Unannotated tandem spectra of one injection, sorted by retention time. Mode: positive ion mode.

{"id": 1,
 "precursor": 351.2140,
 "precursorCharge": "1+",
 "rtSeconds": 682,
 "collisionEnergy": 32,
 "mz": [72.9369, 128.9637, 152.9641, 170.9749, 178.9797, 218.8641, 297.1820, 315.1905, 319.1015, 333.1977],
 "RelativeIntensity": [170, 135, 68, 146, 91, 71, 71, 339, 177, 999]}

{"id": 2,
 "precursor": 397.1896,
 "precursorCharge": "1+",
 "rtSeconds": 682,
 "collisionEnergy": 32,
 "mz": [56.9651, 259.1371, 277.1472, 285.1599, 303.1230, 321.1357, 329.1418, 347.1529, 365.1635, 383.1740],
 "RelativeIntensity": [136, 113, 139, 122, 702, 377, 238, 255, 644, 999]}

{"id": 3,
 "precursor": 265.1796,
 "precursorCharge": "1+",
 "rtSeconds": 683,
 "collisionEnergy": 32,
 "mz": [91.0542, 105.0699, 131.0857, 187.1480, 201.1634, 205.1579, 219.1746, 229.1581, 247.1688, 265.1781],
 "RelativeIntensity": [275, 314, 411, 509, 381, 327, 462, 246, 759, 999]}

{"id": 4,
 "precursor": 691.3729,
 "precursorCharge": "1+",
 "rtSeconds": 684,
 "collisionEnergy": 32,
 "mz": [303.1217, 311.1324, 321.1393, 329.1427, 347.1533, 365.1639, 383.1741, 629.3356, 655.3518, 691.3743],
 "RelativeIntensity": [804, 217, 430, 511, 642, 999, 971, 458, 217, 285]}

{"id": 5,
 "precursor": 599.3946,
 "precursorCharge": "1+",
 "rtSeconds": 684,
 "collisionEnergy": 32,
 "mz": [91.0541, 105.0700, 117.0707, 119.0855, 125.0958, 131.0864, 145.1014, 273.1864, 277.1785, 291.1946],
 "RelativeIntensity": [656, 793, 879, 858, 811, 988, 741, 612, 999, 813]}

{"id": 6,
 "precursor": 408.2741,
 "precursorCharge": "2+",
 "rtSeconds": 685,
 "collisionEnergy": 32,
 "mz": [81.0696, 84.0805, 349.2543, 349.7500, 363.2471, 372.2554, 381.2614, 390.2600, 390.7588, 463.3069],
 "RelativeIntensity": [535, 999, 850, 381, 386, 780, 878, 778, 515, 369]}

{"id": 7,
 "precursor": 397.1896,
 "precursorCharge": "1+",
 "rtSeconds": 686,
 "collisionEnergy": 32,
 "mz": [56.9653, 223.1013, 277.1466, 303.1230, 321.1346, 329.1414, 347.1539, 365.1625, 383.1737, 397.1906],
 "RelativeIntensity": [89, 91, 113, 556, 373, 204, 232, 572, 999, 899]}

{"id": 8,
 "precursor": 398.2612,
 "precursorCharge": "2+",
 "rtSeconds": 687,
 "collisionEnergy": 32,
 "mz": [81.0704, 84.0810, 95.0853, 99.0802, 348.2417, 357.2463, 371.2469, 380.2538, 389.2547, 445.3056],
 "RelativeIntensity": [765, 896, 408, 385, 587, 613, 505, 896, 432, 999]}

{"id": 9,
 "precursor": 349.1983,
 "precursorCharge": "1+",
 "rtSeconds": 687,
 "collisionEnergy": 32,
 "mz": [237.0899, 253.1229, 265.1230, 276.1194, 299.1993, 303.1777, 313.1788, 321.1878, 331.1855, 349.1947],
 "RelativeIntensity": [19, 15, 17, 14, 27, 15, 60, 21, 171, 999]}

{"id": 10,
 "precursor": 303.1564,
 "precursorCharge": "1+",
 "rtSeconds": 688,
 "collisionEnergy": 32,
 "mz": [149.0225, 174.9901, 218.8900, 239.0957, 257.1050, 270.9175, 271.1208, 274.8567, 288.9284, 303.1589],
 "RelativeIntensity": [55, 25, 38, 51, 197, 31, 38, 33, 106, 999]}

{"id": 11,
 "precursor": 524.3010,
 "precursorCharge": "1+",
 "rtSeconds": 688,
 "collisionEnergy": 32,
 "mz": [107.0493, 121.0657, 132.8903, 162.1709, 180.8907, 272.1297, 462.3213, 478.3046, 506.2956, 524.3049],
 "RelativeIntensity": [39, 29, 25, 28, 24, 58, 52, 70, 32, 999]}

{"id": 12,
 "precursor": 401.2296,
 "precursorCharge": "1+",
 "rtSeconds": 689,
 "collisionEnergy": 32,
 "mz": [383.2209, 401.2297],
 "RelativeIntensity": [19, 999]}

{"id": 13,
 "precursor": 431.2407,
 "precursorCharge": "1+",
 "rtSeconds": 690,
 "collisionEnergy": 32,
 "mz": [132.0793, 248.1156, 260.1661, 304.1768, 385.2478, 386.2301, 399.1831, 413.2398, 414.2275, 417.1971],
 "RelativeIntensity": [512, 606, 995, 999, 576, 568, 791, 988, 703, 586]}

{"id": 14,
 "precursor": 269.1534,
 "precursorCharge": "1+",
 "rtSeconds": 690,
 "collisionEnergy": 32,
 "mz": [84.9595, 117.0702, 131.0853, 173.0496, 201.1279, 209.1334, 222.9002, 223.1492, 241.1602, 251.1430],
 "RelativeIntensity": [746, 946, 645, 641, 770, 694, 839, 672, 999, 722]}

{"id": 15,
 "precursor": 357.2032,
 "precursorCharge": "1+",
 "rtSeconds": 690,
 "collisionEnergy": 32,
 "mz": [84.0811, 86.0966, 95.0886, 290.9635, 339.1926, 357.2047],
 "RelativeIntensity": [23, 22, 17, 24, 30, 999]}

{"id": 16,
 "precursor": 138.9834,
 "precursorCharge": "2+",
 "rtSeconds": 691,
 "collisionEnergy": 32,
 "mz": [127.1493, 175.2690, 201.6125, 264.2604],
 "RelativeIntensity": [999, 906, 774, 906]}

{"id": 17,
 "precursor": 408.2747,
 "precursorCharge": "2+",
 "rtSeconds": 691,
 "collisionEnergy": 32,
 "mz": [81.0703, 84.0803, 340.7437, 349.2511, 358.2605, 363.2495, 371.7498, 372.2543, 381.2606, 390.2614],
 "RelativeIntensity": [786, 999, 492, 744, 385, 411, 685, 768, 505, 681]}

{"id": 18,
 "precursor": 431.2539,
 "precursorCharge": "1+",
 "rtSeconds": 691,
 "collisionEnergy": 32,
 "mz": [188.1426, 260.1660, 304.1786, 386.2337, 399.1916, 413.1345, 413.2425, 414.2299, 417.1947, 431.2495],
 "RelativeIntensity": [25, 42, 46, 25, 29, 31, 25, 42, 28, 999]}

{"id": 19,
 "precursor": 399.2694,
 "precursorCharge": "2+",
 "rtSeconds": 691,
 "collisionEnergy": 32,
 "mz": [81.0704, 84.0807, 340.2461, 349.2481, 349.7509, 358.2583, 363.2472, 372.2528, 390.2626, 447.3193],
 "RelativeIntensity": [690, 870, 999, 880, 460, 456, 446, 788, 513, 939]}

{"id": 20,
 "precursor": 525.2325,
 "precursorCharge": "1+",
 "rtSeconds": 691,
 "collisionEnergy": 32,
 "mz": [69.9949, 84.0928, 126.0595, 191.0211, 339.1886, 357.2043, 507.2288],
 "RelativeIntensity": [428, 389, 426, 500, 665, 922, 999]}

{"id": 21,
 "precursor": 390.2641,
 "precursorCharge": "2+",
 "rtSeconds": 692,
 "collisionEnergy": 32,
 "mz": [84.0806, 297.1844, 299.2014, 340.2444, 349.2514, 358.2499, 372.2493, 381.2659, 445.3050, 447.3221],
 "RelativeIntensity": [302, 278, 373, 275, 326, 320, 357, 250, 445, 999]}

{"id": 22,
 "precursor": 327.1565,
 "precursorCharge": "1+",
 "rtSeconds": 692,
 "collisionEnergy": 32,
 "mz": [98.9841, 159.0420, 258.0876, 291.1927, 295.2044, 313.2072],
 "RelativeIntensity": [999, 389, 708, 591, 362, 405]}

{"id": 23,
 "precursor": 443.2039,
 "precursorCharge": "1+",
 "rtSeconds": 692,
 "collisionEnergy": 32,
 "mz": [84.0807, 106.0496, 313.0679, 399.1943, 411.1625, 412.0922, 425.1899, 443.1992],
 "RelativeIntensity": [75, 81, 55, 63, 60, 48, 111, 999]}

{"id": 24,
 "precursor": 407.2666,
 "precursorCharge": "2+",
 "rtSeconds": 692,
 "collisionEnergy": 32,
 "mz": [84.0811, 86.0966, 348.2461, 362.2424, 371.1317, 371.2445, 371.7472, 380.2585, 389.1407, 389.2585],
 "RelativeIntensity": [520, 308, 239, 268, 503, 816, 330, 335, 999, 293]}

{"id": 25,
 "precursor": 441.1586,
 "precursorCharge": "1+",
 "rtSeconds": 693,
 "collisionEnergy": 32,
 "mz": [60.9126, 160.0351, 171.0341, 231.0508, 379.1553, 397.1679, 415.1793],
 "RelativeIntensity": [109, 97, 135, 108, 257, 999, 379]}

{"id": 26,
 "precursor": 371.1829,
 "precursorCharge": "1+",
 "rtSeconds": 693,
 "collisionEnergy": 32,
 "mz": [67.0539, 84.0811, 202.8739, 314.0426, 322.9444, 325.2216, 353.1906, 371.1815],
 "RelativeIntensity": [25, 23, 30, 21, 22, 31, 43, 999]}

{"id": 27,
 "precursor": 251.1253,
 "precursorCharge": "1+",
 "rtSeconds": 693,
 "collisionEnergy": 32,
 "mz": [98.9843, 161.0123, 173.0120, 188.9706, 191.0269, 195.1177, 206.9790, 218.9804, 219.0568, 236.9914],
 "RelativeIntensity": [258, 364, 540, 679, 164, 254, 999, 372, 205, 609]}

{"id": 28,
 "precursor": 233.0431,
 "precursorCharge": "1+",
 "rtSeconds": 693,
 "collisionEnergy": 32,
 "mz": [84.9598, 99.0804, 100.9914, 155.0382, 173.0486, 189.0162, 191.0589, 201.0453, 205.0107, 219.0206],
 "RelativeIntensity": [194, 107, 79, 254, 789, 112, 183, 999, 191, 327]}

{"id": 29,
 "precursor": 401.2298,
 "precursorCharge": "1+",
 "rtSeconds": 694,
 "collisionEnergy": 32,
 "mz": [383.2197, 401.2297],
 "RelativeIntensity": [17, 999]}

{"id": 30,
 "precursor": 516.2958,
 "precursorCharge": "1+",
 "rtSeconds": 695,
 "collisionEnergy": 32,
 "mz": [136.0755, 165.0545, 180.0668, 248.1644, 294.1691, 498.2842, 516.2997],
 "RelativeIntensity": [214, 144, 286, 592, 647, 293, 999]}

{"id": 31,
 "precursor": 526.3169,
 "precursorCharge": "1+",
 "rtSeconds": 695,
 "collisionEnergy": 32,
 "mz": [68.6734, 100.9291, 109.2353, 186.5141, 526.3159],
 "RelativeIntensity": [57, 61, 51, 62, 999]}

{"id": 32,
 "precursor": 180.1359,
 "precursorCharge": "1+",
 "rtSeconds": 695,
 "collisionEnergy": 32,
 "mz": [84.9598, 88.9537, 100.9523, 102.9690, 116.9862, 117.9565, 134.9982, 145.9682, 149.0259, 180.1378],
 "RelativeIntensity": [999, 79, 104, 117, 151, 49, 68, 57, 54, 177]}

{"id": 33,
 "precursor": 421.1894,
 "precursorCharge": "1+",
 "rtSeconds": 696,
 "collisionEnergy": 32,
 "mz": [183.0328, 239.0581, 245.0851, 265.0751, 301.1474, 353.1406, 371.1529, 389.1632, 403.1855, 407.1735],
 "RelativeIntensity": [65, 58, 57, 88, 135, 82, 423, 999, 48, 165]}

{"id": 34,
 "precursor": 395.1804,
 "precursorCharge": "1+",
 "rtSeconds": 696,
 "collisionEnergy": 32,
 "mz": [51.8934, 147.0827, 171.0371, 302.7664, 337.1771, 355.1953, 359.1595, 377.1683, 395.1853],
 "RelativeIntensity": [23, 21, 23, 20, 77, 51, 149, 837, 999]}

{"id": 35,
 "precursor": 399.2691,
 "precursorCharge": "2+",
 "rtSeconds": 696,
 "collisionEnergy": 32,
 "mz": [84.0804, 299.2031, 340.2465, 349.2516, 358.2550, 372.2550, 381.1975, 417.1975, 445.3092, 447.3262],
 "RelativeIntensity": [351, 264, 436, 372, 282, 254, 999, 315, 247, 360]}

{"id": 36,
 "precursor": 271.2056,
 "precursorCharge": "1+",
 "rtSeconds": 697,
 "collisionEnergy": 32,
 "mz": [81.0702, 133.1010, 145.1011, 157.1017, 159.1172, 171.1169, 197.1328, 213.1639, 225.1649, 253.1958],
 "RelativeIntensity": [203, 166, 302, 236, 287, 209, 348, 550, 241, 999]}

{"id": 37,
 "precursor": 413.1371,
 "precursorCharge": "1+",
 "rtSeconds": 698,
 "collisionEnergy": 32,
 "mz": [72.0803, 81.0700, 114.1026, 142.9387, 299.2031, 301.1429, 303.1674, 321.1781, 370.2815, 395.2266],
 "RelativeIntensity": [12, 13, 57, 999, 27, 52, 17, 28, 14, 14]}

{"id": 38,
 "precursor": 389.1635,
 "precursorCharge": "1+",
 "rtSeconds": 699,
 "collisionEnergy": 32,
 "mz": [56.9650, 165.0218, 183.0314, 265.0699, 273.0802, 291.0898, 329.1018, 353.1395, 357.2040, 371.1512],
 "RelativeIntensity": [110, 102, 132, 99, 339, 388, 139, 160, 656, 999]}

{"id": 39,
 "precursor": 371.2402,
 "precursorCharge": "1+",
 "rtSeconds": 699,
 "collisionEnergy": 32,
 "mz": [84.0807, 95.0856, 119.0868, 131.0850, 162.9208, 201.1657, 245.1546, 327.1447, 353.0566, 371.2425],
 "RelativeIntensity": [34, 33, 25, 24, 25, 38, 73, 74, 59, 999]}

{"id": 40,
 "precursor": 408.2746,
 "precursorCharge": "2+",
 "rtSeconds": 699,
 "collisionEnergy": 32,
 "mz": [81.0702, 84.0811, 99.0804, 185.0126, 294.0728, 349.2487, 372.2530, 390.1456, 394.1068, 395.1051],
 "RelativeIntensity": [232, 202, 171, 159, 158, 198, 137, 324, 999, 140]}

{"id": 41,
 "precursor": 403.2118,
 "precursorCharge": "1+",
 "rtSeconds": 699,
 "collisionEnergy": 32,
 "mz": [245.1504, 283.1326, 339.1946, 349.1748, 353.0607, 367.1902, 371.1523, 385.2084, 389.1611, 403.2166],
 "RelativeIntensity": [83, 79, 86, 107, 182, 250, 616, 115, 427, 999]}

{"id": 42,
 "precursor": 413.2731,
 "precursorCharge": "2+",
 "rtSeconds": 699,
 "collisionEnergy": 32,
 "mz": [82.5383, 114.1032, 142.9387, 171.0077, 238.6817, 301.1402, 335.1028, 363.0948, 404.7616, 413.2686],
 "RelativeIntensity": [17, 34, 999, 19, 17, 134, 23, 41, 20, 841]}

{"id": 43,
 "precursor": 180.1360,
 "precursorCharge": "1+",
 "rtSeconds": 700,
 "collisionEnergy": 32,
 "mz": [70.9419, 84.9598, 88.9525, 100.9524, 102.9694, 116.9861, 134.9976, 145.9671, 149.0238, 180.1395],
 "RelativeIntensity": [36, 999, 73, 62, 120, 161, 58, 64, 42, 31]}

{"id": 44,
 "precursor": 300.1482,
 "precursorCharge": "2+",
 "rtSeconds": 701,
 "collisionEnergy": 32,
 "mz": [141.0917, 211.1332, 255.8613, 263.1660, 282.1924, 285.8639, 300.1479, 302.0573, 319.1218, 337.1305],
 "RelativeIntensity": [919, 999, 456, 663, 422, 590, 512, 447, 612, 959]}

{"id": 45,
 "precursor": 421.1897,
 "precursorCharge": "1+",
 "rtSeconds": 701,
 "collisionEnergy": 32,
 "mz": [165.0230, 183.0331, 245.0863, 265.0724, 301.1460, 345.1740, 353.1441, 371.1526, 389.1630, 407.1719],
 "RelativeIntensity": [40, 55, 52, 68, 91, 45, 55, 347, 999, 173]}

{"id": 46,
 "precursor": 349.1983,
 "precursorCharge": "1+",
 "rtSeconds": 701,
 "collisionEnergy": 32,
 "mz": [131.0865, 187.1101, 299.2007, 313.1765, 317.2096, 331.1853, 335.1009],
 "RelativeIntensity": [323, 383, 479, 389, 999, 876, 792]}

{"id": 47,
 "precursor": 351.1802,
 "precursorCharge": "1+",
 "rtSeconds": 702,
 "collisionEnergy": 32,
 "mz": [215.0708, 218.8698, 220.8844, 273.1490, 297.1952, 315.1541, 319.1220, 322.9600, 333.1915, 337.1323],
 "RelativeIntensity": [185, 150, 131, 151, 128, 999, 560, 142, 364, 555]}

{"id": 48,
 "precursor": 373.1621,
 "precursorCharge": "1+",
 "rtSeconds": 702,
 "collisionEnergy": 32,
 "mz": [93.2922, 158.2018, 355.1873],
 "RelativeIntensity": [269, 127, 999]}

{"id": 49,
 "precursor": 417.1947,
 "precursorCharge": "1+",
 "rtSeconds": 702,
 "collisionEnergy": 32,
 "mz": [193.0545, 207.0689, 211.0632, 225.0798, 275.0952, 293.1069, 357.2098, 381.1759, 399.1846, 417.1945],
 "RelativeIntensity": [25, 22, 39, 51, 110, 112, 39, 55, 315, 999]}

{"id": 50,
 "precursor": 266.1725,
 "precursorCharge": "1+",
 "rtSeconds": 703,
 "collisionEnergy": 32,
 "mz": [266.1728],
 "RelativeIntensity": [999]}

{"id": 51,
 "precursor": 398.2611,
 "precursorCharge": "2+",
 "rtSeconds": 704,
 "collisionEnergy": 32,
 "mz": [81.0696, 84.0805, 282.1432, 300.1498, 348.2411, 357.2501, 371.2474, 380.2518, 380.7529, 389.2507],
 "RelativeIntensity": [348, 624, 370, 533, 671, 608, 509, 999, 457, 317]}

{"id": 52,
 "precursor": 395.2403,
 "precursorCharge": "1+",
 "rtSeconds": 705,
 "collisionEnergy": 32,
 "mz": [209.1149, 237.1112, 239.1229, 377.1606, 377.2440, 395.2431],
 "RelativeIntensity": [43, 9, 7, 6, 7, 999]}

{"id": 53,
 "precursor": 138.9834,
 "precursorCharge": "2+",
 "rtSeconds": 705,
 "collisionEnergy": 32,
 "mz": [59.4552, 63.7305, 151.2815, 189.5052],
 "RelativeIntensity": [999, 889, 965, 957]}

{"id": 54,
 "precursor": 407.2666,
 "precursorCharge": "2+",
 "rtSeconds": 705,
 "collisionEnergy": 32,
 "mz": [84.0804, 108.3981, 293.0689, 299.1961, 302.8015, 371.1299, 375.1920, 380.2539, 389.1319, 393.1986],
 "RelativeIntensity": [310, 217, 243, 220, 225, 253, 432, 322, 999, 247]}

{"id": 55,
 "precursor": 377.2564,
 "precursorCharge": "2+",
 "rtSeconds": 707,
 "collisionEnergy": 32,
 "mz": [128.9638, 215.1463, 215.8808, 281.1916, 299.2019, 301.1303, 340.3828, 345.1196, 349.4079, 359.2105],
 "RelativeIntensity": [250, 297, 327, 302, 642, 271, 230, 294, 341, 999]}

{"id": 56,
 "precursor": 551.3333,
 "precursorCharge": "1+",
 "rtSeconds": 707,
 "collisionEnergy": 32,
 "mz": [84.0805, 130.0868, 159.9226, 489.3348, 505.3289],
 "RelativeIntensity": [859, 999, 267, 426, 686]}

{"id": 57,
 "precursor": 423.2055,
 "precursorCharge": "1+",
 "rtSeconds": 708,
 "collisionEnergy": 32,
 "mz": [56.9651, 283.1374, 301.1482, 303.1638, 329.1407, 347.1508, 373.1695, 391.1787, 409.1896, 423.2010],
 "RelativeIntensity": [126, 145, 208, 202, 823, 159, 146, 999, 879, 119]}

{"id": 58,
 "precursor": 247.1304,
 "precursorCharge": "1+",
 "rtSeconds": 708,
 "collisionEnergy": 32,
 "mz": [84.9596, 171.0050, 184.9111, 189.0166, 201.0147, 218.9532, 219.0282, 232.9269, 233.0426, 247.1283],
 "RelativeIntensity": [141, 106, 236, 145, 132, 135, 319, 179, 264, 999]}

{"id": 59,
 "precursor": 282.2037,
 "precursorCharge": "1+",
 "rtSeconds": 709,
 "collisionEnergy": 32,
 "mz": [250.1778, 264.1872, 282.2035],
 "RelativeIntensity": [999, 19, 629]}

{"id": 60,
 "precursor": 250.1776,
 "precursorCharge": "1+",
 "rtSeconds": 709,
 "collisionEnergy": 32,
 "mz": [232.0776, 250.1779],
 "RelativeIntensity": [6, 999]}

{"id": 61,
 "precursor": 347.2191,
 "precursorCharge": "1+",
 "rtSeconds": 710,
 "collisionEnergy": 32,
 "mz": [72.9372, 84.0817, 178.9789, 189.0394, 233.0701, 302.0118, 315.1901, 333.1900, 347.2206],
 "RelativeIntensity": [15, 8, 10, 9, 10, 8, 14, 10, 999]}

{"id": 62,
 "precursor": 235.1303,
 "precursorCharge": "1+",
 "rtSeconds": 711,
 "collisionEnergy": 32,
 "mz": [84.9597, 105.0697, 119.0853, 121.1015, 175.1476, 189.0438, 189.1285, 207.0530, 217.1227, 235.1273],
 "RelativeIntensity": [109, 83, 90, 90, 127, 105, 117, 107, 143, 999]}

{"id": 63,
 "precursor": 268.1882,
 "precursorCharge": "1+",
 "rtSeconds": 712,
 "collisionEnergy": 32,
 "mz": [67.0431, 67.0500, 84.9598, 100.9342, 222.9007, 236.1308, 250.1781, 268.1887],
 "RelativeIntensity": [9, 10, 15, 7, 9, 13, 531, 999]}

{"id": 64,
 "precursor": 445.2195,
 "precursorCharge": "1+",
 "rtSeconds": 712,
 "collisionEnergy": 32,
 "mz": [148.0032, 170.9933, 189.0050, 304.2320, 323.1531, 351.1357, 395.1683, 413.1748, 427.2087, 445.2167],
 "RelativeIntensity": [47, 31, 70, 33, 79, 41, 39, 30, 311, 999]}

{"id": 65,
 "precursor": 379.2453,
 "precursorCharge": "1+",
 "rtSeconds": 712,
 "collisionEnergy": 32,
 "mz": [361.2354, 379.2455],
 "RelativeIntensity": [73, 999]}

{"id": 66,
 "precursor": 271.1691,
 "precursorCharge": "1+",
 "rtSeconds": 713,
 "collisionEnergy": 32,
 "mz": [81.0337, 117.0701, 129.0697, 131.0861, 143.0854, 155.0862, 169.1018, 187.0762, 201.0910, 225.1632],
 "RelativeIntensity": [486, 567, 999, 446, 547, 963, 798, 407, 441, 576]}

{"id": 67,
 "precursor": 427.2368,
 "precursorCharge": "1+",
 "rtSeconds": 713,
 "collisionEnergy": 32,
 "mz": [185.0109, 315.1639, 333.1737, 341.1786, 351.1847, 359.1897, 377.1994, 395.2111, 413.2211, 427.2322],
 "RelativeIntensity": [53, 70, 999, 184, 250, 346, 220, 982, 593, 84]}

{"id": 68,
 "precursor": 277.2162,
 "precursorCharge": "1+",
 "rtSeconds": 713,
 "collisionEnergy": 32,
 "mz": [79.0544, 81.0701, 93.0700, 105.0695, 107.0852, 121.1014, 135.1174, 149.1324, 208.8821, 259.2055],
 "RelativeIntensity": [461, 502, 999, 408, 740, 667, 544, 686, 492, 410]}

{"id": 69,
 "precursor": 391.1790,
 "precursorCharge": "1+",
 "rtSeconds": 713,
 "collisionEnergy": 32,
 "mz": [56.9645, 149.0236, 167.0327, 265.1068, 329.1421, 359.1853, 363.1431, 373.1591, 382.2555, 391.1777],
 "RelativeIntensity": [69, 368, 70, 88, 432, 104, 105, 250, 112, 999]}

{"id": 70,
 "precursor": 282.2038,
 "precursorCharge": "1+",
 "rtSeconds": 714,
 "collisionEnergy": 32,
 "mz": [62.5400, 62.5474, 250.1777, 282.2040],
 "RelativeIntensity": [10, 11, 999, 592]}

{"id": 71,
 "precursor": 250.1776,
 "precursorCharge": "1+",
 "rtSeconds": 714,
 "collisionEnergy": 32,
 "mz": [62.5470, 250.1778],
 "RelativeIntensity": [10, 999]}

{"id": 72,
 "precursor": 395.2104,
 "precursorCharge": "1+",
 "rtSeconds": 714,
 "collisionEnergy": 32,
 "mz": [66.9871, 87.0778, 95.0857, 315.1628, 333.1732, 341.1802, 351.1865, 359.1898, 363.1343, 377.1953],
 "RelativeIntensity": [35, 37, 33, 80, 999, 150, 303, 353, 41, 240]}

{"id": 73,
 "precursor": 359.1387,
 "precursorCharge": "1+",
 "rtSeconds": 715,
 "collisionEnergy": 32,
 "mz": [55.9344, 71.9296, 72.9366, 263.1849, 281.1071, 295.0881, 327.1639, 331.1428, 341.2120, 345.1247],
 "RelativeIntensity": [349, 340, 508, 280, 999, 329, 304, 446, 493, 606]}

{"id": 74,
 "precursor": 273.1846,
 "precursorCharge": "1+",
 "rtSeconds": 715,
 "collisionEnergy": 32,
 "mz": [129.0698, 131.0856, 143.0854, 157.1012, 171.1165, 185.1313, 217.1226, 227.1794, 255.1727, 273.1833],
 "RelativeIntensity": [97, 87, 126, 142, 262, 101, 113, 382, 81, 999]}

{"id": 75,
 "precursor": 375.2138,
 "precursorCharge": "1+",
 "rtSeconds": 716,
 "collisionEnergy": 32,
 "mz": [357.2034, 375.2141],
 "RelativeIntensity": [16, 999]}

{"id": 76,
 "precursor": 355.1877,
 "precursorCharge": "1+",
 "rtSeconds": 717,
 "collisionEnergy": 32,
 "mz": [355.1878, 355.3950],
 "RelativeIntensity": [999, 9]}

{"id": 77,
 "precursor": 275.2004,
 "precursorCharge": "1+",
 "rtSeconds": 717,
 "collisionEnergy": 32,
 "mz": [81.0701, 91.0543, 105.0697, 119.0856, 133.1017, 145.1017, 147.1168, 159.1165, 161.1323, 275.2033],
 "RelativeIntensity": [65, 89, 143, 136, 125, 82, 173, 128, 91, 999]}

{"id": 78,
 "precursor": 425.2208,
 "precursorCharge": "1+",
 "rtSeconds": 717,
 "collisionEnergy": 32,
 "mz": [259.9609, 313.1484, 331.1573, 339.1627, 349.1636, 357.1719, 375.1823, 393.1948, 407.2082, 411.2054],
 "RelativeIntensity": [35, 73, 999, 98, 181, 218, 212, 778, 145, 715]}

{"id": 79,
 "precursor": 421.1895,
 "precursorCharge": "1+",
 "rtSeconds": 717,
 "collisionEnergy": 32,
 "mz": [223.1024, 237.1197, 265.1123, 283.1280, 301.1459, 327.1619, 345.1736, 371.1424, 389.1596, 407.1719],
 "RelativeIntensity": [83, 140, 130, 99, 222, 206, 339, 226, 999, 508]}

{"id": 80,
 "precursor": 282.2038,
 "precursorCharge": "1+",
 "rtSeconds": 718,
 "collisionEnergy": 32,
 "mz": [250.1775, 282.2038],
 "RelativeIntensity": [999, 609]}

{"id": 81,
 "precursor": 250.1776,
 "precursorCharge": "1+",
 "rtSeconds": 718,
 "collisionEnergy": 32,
 "mz": [68.9778, 250.1775],
 "RelativeIntensity": [7, 999]}

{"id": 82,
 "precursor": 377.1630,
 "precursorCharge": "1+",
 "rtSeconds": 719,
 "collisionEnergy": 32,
 "mz": [56.9651, 237.0443, 247.1016, 261.0802, 265.1115, 269.1113, 279.0891, 345.1371, 359.2241, 363.1474],
 "RelativeIntensity": [229, 394, 397, 205, 298, 148, 340, 999, 456, 755]}

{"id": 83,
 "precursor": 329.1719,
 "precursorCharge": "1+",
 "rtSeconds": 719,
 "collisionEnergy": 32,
 "mz": [311.1611, 329.1718],
 "RelativeIntensity": [54, 999]}

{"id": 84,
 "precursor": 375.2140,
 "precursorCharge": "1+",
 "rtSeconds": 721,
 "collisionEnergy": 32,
 "mz": [357.2063, 375.2140],
 "RelativeIntensity": [22, 999]}

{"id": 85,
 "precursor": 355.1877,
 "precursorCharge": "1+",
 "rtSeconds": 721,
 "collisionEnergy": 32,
 "mz": [355.1877],
 "RelativeIntensity": [999]}

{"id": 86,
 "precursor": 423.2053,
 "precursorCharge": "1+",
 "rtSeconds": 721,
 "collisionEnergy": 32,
 "mz": [183.0329, 221.0488, 247.1037, 303.1634, 321.1763, 355.1573, 373.1676, 391.1791, 409.1897, 423.2019],
 "RelativeIntensity": [34, 31, 34, 114, 70, 78, 230, 999, 242, 38]}

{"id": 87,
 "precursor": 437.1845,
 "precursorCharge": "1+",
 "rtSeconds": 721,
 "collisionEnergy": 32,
 "mz": [217.7486, 239.0562, 303.1639, 321.1740, 329.1544, 355.1547, 373.1671, 391.1784, 401.2354, 409.1870],
 "RelativeIntensity": [32, 43, 61, 69, 34, 70, 240, 999, 44, 255]}

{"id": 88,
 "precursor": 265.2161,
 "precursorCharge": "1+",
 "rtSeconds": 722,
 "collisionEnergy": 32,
 "mz": [67.0544, 81.0700, 93.0698, 95.0855, 107.0858, 109.1013, 121.1017, 135.1172, 149.0966, 265.2129],
 "RelativeIntensity": [541, 822, 353, 853, 413, 345, 505, 307, 336, 999]}

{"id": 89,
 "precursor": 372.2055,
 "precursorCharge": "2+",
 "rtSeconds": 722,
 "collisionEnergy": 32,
 "mz": [64.4075, 95.0854, 205.3894, 299.2098, 349.2506, 354.1845, 358.1920, 390.1670, 391.1772, 392.1850],
 "RelativeIntensity": [190, 197, 232, 228, 252, 331, 323, 999, 699, 333]}

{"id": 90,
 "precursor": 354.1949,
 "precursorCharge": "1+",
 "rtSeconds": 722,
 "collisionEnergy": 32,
 "mz": [79.8937, 83.0847, 138.1711, 300.2076, 310.8270],
 "RelativeIntensity": [599, 750, 704, 999, 801]}

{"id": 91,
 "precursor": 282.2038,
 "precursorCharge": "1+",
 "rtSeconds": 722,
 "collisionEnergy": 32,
 "mz": [250.1776, 253.8822, 264.1867, 282.2035],
 "RelativeIntensity": [999, 10, 15, 661]}

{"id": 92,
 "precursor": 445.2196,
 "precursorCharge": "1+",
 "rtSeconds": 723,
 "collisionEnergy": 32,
 "mz": [151.0897, 345.1197, 363.1320, 383.2209, 399.2124, 409.2001, 409.9074, 427.2097, 435.7352, 445.2263],
 "RelativeIntensity": [75, 107, 79, 121, 196, 159, 75, 999, 116, 703]}

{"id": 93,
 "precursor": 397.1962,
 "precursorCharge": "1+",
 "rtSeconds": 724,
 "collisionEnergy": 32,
 "mz": [62.9817, 88.9974, 253.0811, 313.1768, 335.1589, 353.1710, 365.1653, 379.1815, 383.1373, 397.1951],
 "RelativeIntensity": [13, 44, 9, 10, 24, 14, 9, 26, 29, 999]}

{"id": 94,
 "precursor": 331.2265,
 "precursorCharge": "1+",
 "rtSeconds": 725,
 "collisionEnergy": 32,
 "mz": [299.2027],
 "RelativeIntensity": [999]}

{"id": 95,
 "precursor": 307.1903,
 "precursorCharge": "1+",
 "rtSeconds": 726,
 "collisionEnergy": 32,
 "mz": [71.0855, 119.0858, 129.0700, 131.0855, 145.1012, 220.8822, 243.1744, 261.1855, 271.1697, 289.1814],
 "RelativeIntensity": [167, 226, 165, 236, 169, 145, 224, 999, 320, 223]}

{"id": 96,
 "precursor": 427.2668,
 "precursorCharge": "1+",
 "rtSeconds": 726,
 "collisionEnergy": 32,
 "mz": [251.0361, 269.0468, 373.1509, 377.1766, 391.1558, 395.1807, 409.1835, 413.1752, 418.7144, 427.2725],
 "RelativeIntensity": [42, 75, 56, 43, 56, 221, 57, 141, 38, 999]}

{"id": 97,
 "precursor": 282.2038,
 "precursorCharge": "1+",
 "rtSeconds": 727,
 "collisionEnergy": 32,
 "mz": [250.1776, 282.2044],
 "RelativeIntensity": [999, 634]}

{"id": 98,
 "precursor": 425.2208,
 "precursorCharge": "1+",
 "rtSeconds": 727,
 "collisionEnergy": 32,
 "mz": [223.0631, 241.0739, 243.0907, 300.2039, 305.1847, 357.1733, 375.1846, 393.1950, 411.2052, 425.2201],
 "RelativeIntensity": [32, 50, 29, 60, 66, 87, 359, 999, 336, 90]}

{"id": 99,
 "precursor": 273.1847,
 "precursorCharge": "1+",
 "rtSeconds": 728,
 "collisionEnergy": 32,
 "mz": [105.0700, 129.0699, 131.0857, 143.0856, 157.1012, 171.1167, 185.1322, 203.1059, 227.1791, 273.1832],
 "RelativeIntensity": [96, 151, 110, 147, 291, 280, 142, 136, 563, 999]}

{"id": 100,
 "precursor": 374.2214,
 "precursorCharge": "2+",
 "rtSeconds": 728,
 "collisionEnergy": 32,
 "mz": [67.0546, 81.0697, 95.0855, 265.2153, 301.2173, 319.2258, 356.2062, 393.1944, 394.1985, 411.2045],
 "RelativeIntensity": [113, 139, 118, 211, 153, 169, 170, 999, 143, 214]}

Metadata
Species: Homo sapiens
Instrument: Thermo Q Exactive HF-X Orbitrap
Clinical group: normal semen quality
Material: seminal plasma
Birth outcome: Live birth
Sample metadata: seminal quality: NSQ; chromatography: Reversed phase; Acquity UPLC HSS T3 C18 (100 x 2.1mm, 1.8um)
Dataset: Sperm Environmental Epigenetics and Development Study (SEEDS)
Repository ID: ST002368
